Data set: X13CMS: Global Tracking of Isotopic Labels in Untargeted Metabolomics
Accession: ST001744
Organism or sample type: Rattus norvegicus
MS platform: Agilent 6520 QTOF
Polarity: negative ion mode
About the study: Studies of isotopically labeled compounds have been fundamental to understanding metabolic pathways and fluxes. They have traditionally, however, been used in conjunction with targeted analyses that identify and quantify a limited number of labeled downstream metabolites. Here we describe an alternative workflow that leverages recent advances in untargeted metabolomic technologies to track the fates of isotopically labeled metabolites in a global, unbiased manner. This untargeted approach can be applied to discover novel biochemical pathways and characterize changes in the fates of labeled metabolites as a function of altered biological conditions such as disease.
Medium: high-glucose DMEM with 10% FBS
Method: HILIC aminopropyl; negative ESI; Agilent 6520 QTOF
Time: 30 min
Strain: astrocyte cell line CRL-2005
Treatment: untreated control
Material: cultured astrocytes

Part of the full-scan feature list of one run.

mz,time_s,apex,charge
388.151,127,9.2e4,1
473.276,127,4.3e4,1
478.287,129,3.5e4,1
176.059,129,2.8e4,-
151.039,130,2.9e4,1
500.273,132,3.9e4,1
121.040,133,4.7e5,1
351.217,134,2.2e4,1
133.085,134,2.1e4,-
41.999,135,2.9e4,-
321.207,139,1.7e4,1
246.075,139,1.5e4,-
421.222,144,3.9e4,1
134.046,150,3.9e4,1
381.229,150,2.1e4,1
307.192,152,4.8e4,1
125.034,152,4.1e4,1
337.202,152,3.1e4,-
367.216,153,1.6e4,1
241.080,154,2.1e4,1
323.187,154,1.6e4,1
44.999,154,2.0e5,-
403.302,154,1.7e5,1
140.985,154,3.4e4,1
375.271,154,3.3e4,1
271.083,154,2.7e4,1
257.068,154,1.8e4,1
293.176,157,1.1e5,1
165.076,158,3.5e4,-
155.000,161,8.6e4,1
540.269,161,2.1e4,1
285.098,164,2.0e4,-
353.200,166,2.5e4,1
309.171,167,3.5e4,1
279.160,171,3.6e4,1
339.196,172,2.3e5,1
417.317,174,3.3e5,1
389.286,174,5.9e4,1
473.213,174,1.8e4,1
60.018,183,2.1e4,-
265.145,184,2.5e5,1
141.015,184,2.0e4,-
59.014,185,9.1e5,-
325.181,185,4.2e5,1
111.019,185,1.5e5,-
227.080,186,2.3e4,-
539.253,189,1.5e4,-
167.064,190,3.8e4,-
273.089,194,1.8e4,-
213.069,198,4.8e4,-
525.242,199,1.6e4,1
311.165,200,4.0e5,1
113.052,200,2.0e4,-
91.039,203,3.4e4,-
151.059,204,6.4e4,-
138.038,205,1.7e4,-
90.010,210,2.7e4,-
245.076,211,1.6e4,1
118.040,212,1.6e4,-
249.045,213,1.6e4,-
297.149,214,1.3e5,1
112.050,215,3.3e5,-
149.047,216,2.4e4,-
309.276,238,1.6e4,-
307.260,245,1.5e4,-
201.025,246,1.8e4,-
327.229,247,1.5e4,-
111.019,249,5.5e4,-
253.090,250,4.7e4,-
199.089,250,2.2e4,-
259.110,252,4.1e4,-
243.060,253,4.2e4,-
229.051,253,3.2e4,1
281.105,255,2.3e4,-
263.094,258,1.9e4,-
283.261,261,2.9e6,1
181.070,261,2.2e5,-
567.528,261,3.7e4,1
405.317,262,6.7e4,1
379.248,262,4.6e4,-
121.049,263,2.0e5,1
165.075,265,5.9e4,1
303.229,265,2.2e4,1
182.073,266,1.5e4,-
187.005,270,2.1e5,1
281.246,271,4.2e5,1
193.055,273,1.5e4,-
93.009,276,2.9e4,-
269.245,277,8.4e4,1
135.969,278,1.5e4,-
280.233,281,1.7e4,-
279.230,284,8.0e4,-
172.989,285,5.7e4,1
267.230,288,6.6e4,-
539.497,291,2.8e4,1
377.284,291,1.7e4,-
351.216,294,6.7e4,1
255.230,295,4.8e6,1
511.467,296,7.8e4,1
241.071,299,2.8e4,-
407.296,299,1.9e4,-
151.059,300,1.0e5,1
188.985,300,4.3e4,-
253.215,303,4.2e5,1
353.045,306,1.0e5,1
435.292,308,1.5e5,1
433.276,311,2.9e4,1
241.214,315,1.4e5,1
463.322,316,1.6e5,1
297.240,317,2.1e4,-
477.302,320,2.2e4,1
215.031,323,9.1e4,1
277.016,323,4.4e4,-
239.198,325,3.5e4,1
256.057,325,1.6e4,-
381.099,330,1.7e4,-
153.015,331,2.7e4,-
407.264,336,2.0e4,1
227.199,337,2.7e5,1
482.170,338,4.6e4,1
447.129,342,4.4e4,1
627.190,344,3.9e4,1
211.079,344,2.0e4,-
172.989,345,1.5e4,-
57.976,346,2.3e4,-
225.183,348,3.0e4,-
220.080,354,3.0e4,-
261.056,355,1.5e4,-
400.142,357,1.8e4,1
242.051,358,6.0e4,-
71.014,359,1.9e5,-
359.116,361,1.5e5,1
107.034,361,3.6e4,-
101.024,362,1.2e5,-
87.009,362,2.7e4,-
213.962,362,1.4e4,-
89.024,363,1.0e6,-
161.044,363,3.0e5,1
61.989,363,7.5e4,-
213.183,363,3.2e4,1
113.023,364,1.7e5,-
143.033,364,1.4e5,-
179.054,365,2.5e6,1
131.034,366,7.7e4,-
449.150,367,1.9e4,-
361.130,374,3.4e4,1
306.966,377,1.8e4,-
126.904,378,7.8e4,-
263.016,380,1.8e4,-
263.020,381,1.9e4,-
181.070,382,9.1e5,1
82.954,382,1.0e5,-
84.951,382,3.2e4,-
241.088,384,2.7e4,-
199.168,386,5.5e4,1
367.148,391,3.9e4,-
150.054,393,2.7e4,-
221.051,394,3.0e4,-
168.065,395,5.1e5,1
348.126,395,1.5e4,-
354.146,397,4.1e4,1
209.065,397,2.3e4,-
454.137,402,1.8e4,-
441.311,407,3.6e4,1
297.057,409,2.5e4,-
110.975,410,3.9e5,1
315.078,410,2.7e4,-
79.957,410,1.7e4,-
41.999,412,4.6e4,-
97.004,412,2.7e4,-
337.066,413,7.7e4,-
551.192,413,2.0e4,-
157.035,414,1.4e6,1
469.342,414,2.4e4,-
885.539,415,3.6e4,1
887.552,415,1.8e4,-
207.010,415,1.7e4,-
343.117,416,1.0e5,-
114.029,416,3.7e4,-
883.524,418,1.7e4,1
517.084,421,1.9e4,-
309.129,423,3.6e4,-
244.081,431,4.2e4,-
61.989,442,2.0e6,-
248.070,442,1.1e6,-
242.050,442,2.6e5,1
244.076,442,4.8e4,-
146.965,442,1.9e4,-
247.071,443,5.3e4,-
250.073,443,2.1e4,-
861.540,445,2.2e4,1
314.139,446,2.7e4,-
833.510,446,2.2e4,1
336.123,446,1.4e4,-
129.055,447,1.3e6,-
315.145,447,5.8e5,-
309.120,447,1.6e5,-
522.206,447,2.3e4,-
551.192,447,1.8e4,-
835.523,447,1.7e4,1
483.165,448,4.0e4,1
157.122,449,6.5e4,-
343.202,449,1.9e4,-
249.064,452,2.7e4,-
351.030,453,3.9e4,1
278.115,453,1.5e4,-
247.093,454,1.7e4,-
131.089,456,1.8e5,1
310.148,457,1.5e6,1
316.168,458,6.0e6,1
130.086,458,2.4e6,-
283.161,459,1.5e4,-
519.170,460,5.3e5,1
333.088,460,2.2e5,1
115.039,460,1.7e5,1
513.150,460,1.3e5,1
318.173,460,1.2e5,-
192.047,460,8.6e4,1
301.121,460,7.6e4,-
177.090,460,2.5e4,-
518.168,460,2.4e4,-
295.101,460,2.1e4,-
289.099,460,2.0e4,-
363.171,461,1.7e4,-
312.162,462,2.1e5,1
183.070,462,1.8e4,-
435.192,467,4.9e4,1
249.108,467,3.0e4,-
505.190,467,2.6e4,-
277.153,467,1.8e4,-
83.024,467,1.6e4,-
463.235,468,1.8e4,-
323.104,469,4.4e4,1
229.132,471,7.6e4,1
615.226,471,2.4e4,-
493.192,472,4.2e6,1
307.110,472,2.4e6,1
487.172,472,1.1e6,1
492.188,472,2.1e5,-
233.091,472,1.9e4,-
429.250,475,3.2e4,-
243.169,475,2.9e4,-
243.061,481,6.5e4,-
289.099,488,2.9e4,-
333.089,488,5.5e5,1
519.171,489,6.7e4,1
255.111,490,2.5e4,-
513.151,490,1.7e4,-
498.285,499,6.8e4,1
244.091,502,3.8e4,-
332.162,505,1.6e4,-
45.026,505,1.5e4,-
74.024,506,3.1e5,-
119.034,506,2.3e5,-
91.031,506,4.2e4,-
278.116,506,1.7e4,-
92.034,508,1.6e6,-
105.037,508,2.8e5,-
136.050,508,1.5e5,-
370.153,508,1.2e5,-
185.075,509,7.6e6,1
123.048,509,8.9e5,-
167.064,509,7.7e5,-
184.071,509,3.9e5,-
110.044,509,1.0e5,-
166.063,509,3.9e4,-
122.044,509,3.0e4,-
371.157,510,1.3e6,1
245.096,510,7.9e5,-
365.137,510,6.5e5,1
61.021,510,5.2e5,-
149.053,510,3.3e5,-
231.080,510,2.9e4,-
100.030,510,2.2e4,-
118.040,511,3.7e5,-
117.037,511,1.6e4,-
154.061,512,1.4e5,-
90.021,512,5.7e4,-
393.139,512,3.0e4,-
371.057,513,2.2e5,-
246.099,513,2.4e4,-
373.057,513,1.8e4,-
239.075,514,1.8e5,1
364.134,514,2.8e4,-
387.118,515,1.5e4,-
372.060,517,4.9e4,-
331.113,518,1.5e4,-
269.084,520,1.9e4,-
329.188,521,3.1e4,1
266.999,534,2.1e5,-
78.919,534,2.2e5,-
260.980,534,5.6e4,-
258.980,534,5.3e4,-
80.917,535,2.2e5,-
265.001,535,2.1e5,-
261.082,543,1.9e4,-
350.153,553,2.5e6,-
344.133,554,6.6e5,1
351.152,554,3.4e5,1
349.149,555,1.2e5,-
246.080,565,1.9e4,-
147.044,567,4.7e4,-
164.071,568,2.4e6,1
329.150,569,1.5e4,1
376.151,571,2.5e4,1
211.080,573,3.2e4,1
465.161,592,2.1e4,-
248.073,593,6.7e4,-
279.081,597,3.8e4,-
303.151,601,4.3e4,-
139.983,605,2.1e4,-
297.135,606,1.9e4,-
302.153,608,5.3e5,-
296.133,609,1.3e5,-
301.149,612,2.6e4,-
255.130,629,1.8e4,-
232.052,632,1.5e4,-
135.044,633,2.4e4,-
242.050,634,1.6e4,-
335.124,638,3.9e4,-
333.120,638,2.4e4,-
61.989,639,8.5e4,-
334.125,640,4.4e5,-
328.106,640,1.1e5,1
336.122,641,2.8e4,-
116.071,642,1.8e6,1
212.059,644,2.1e4,-
319.075,644,1.7e4,-
287.102,646,1.8e4,-
176.038,650,1.7e4,-
150.040,663,3.8e4,-
46.997,664,3.6e4,-
148.043,667,8.3e5,-
390.163,668,3.2e4,1
378.147,670,1.3e5,1
374.116,670,2.9e4,-
192.065,670,5.1e5,1
372.127,670,3.9e4,1
389.163,671,2.1e5,-
383.143,673,6.0e4,-
418.136,676,1.6e4,-
136.041,679,1.5e4,-
352.132,680,1.5e4,-
429.152,683,6.4e4,1
135.030,684,2.1e5,-
203.081,686,6.7e5,1
407.169,686,3.5e4,1
121.029,695,3.4e4,-
160.043,698,3.1e4,-
158.081,701,2.2e4,-
166.017,709,5.8e4,-
285.098,716,1.6e4,-
175.042,721,2.2e4,-
152.001,725,1.8e4,-
94.980,727,4.6e4,-
356.132,730,1.7e4,1
207.068,734,2.4e4,-
242.174,735,6.5e4,-
112.985,738,1.5e4,1
155.001,741,4.6e4,-
124.991,743,2.5e4,-
316.144,751,5.7e4,-
78.919,758,1.6e4,-
283.112,760,4.6e4,-
80.917,761,1.6e4,-
261.129,762,2.0e4,-
130.063,765,2.3e5,-
359.117,767,2.5e4,-
141.016,768,2.2e4,1
310.125,769,6.6e4,1
103.040,770,2.2e4,-
179.055,771,4.6e5,1
88.040,771,1.1e5,-
240.079,776,4.3e4,-
239.076,779,4.7e5,-
188.020,779,1.5e4,1
178.049,819,3.9e4,-
355.065,831,1.8e4,-
192.065,833,2.6e4,-
297.107,834,4.3e4,1
166.037,835,1.1e5,-
168.035,835,3.7e4,-
377.083,835,2.7e4,-
216.035,836,5.0e4,-
217.029,837,2.3e5,1
215.031,839,7.0e5,-
834.520,858,1.8e4,1
597.299,858,1.5e4,1
836.535,860,1.5e4,1
114.055,863,5.1e4,-
786.521,868,2.6e4,1
760.505,870,1.7e4,1
448.303,871,4.0e4,1
484.279,873,1.9e4,1
307.110,878,7.5e4,1
343.086,880,5.8e4,1
174.044,880,3.2e4,-
96.969,880,1.9e4,-
389.122,881,2.6e4,1
176.041,881,2.2e4,-
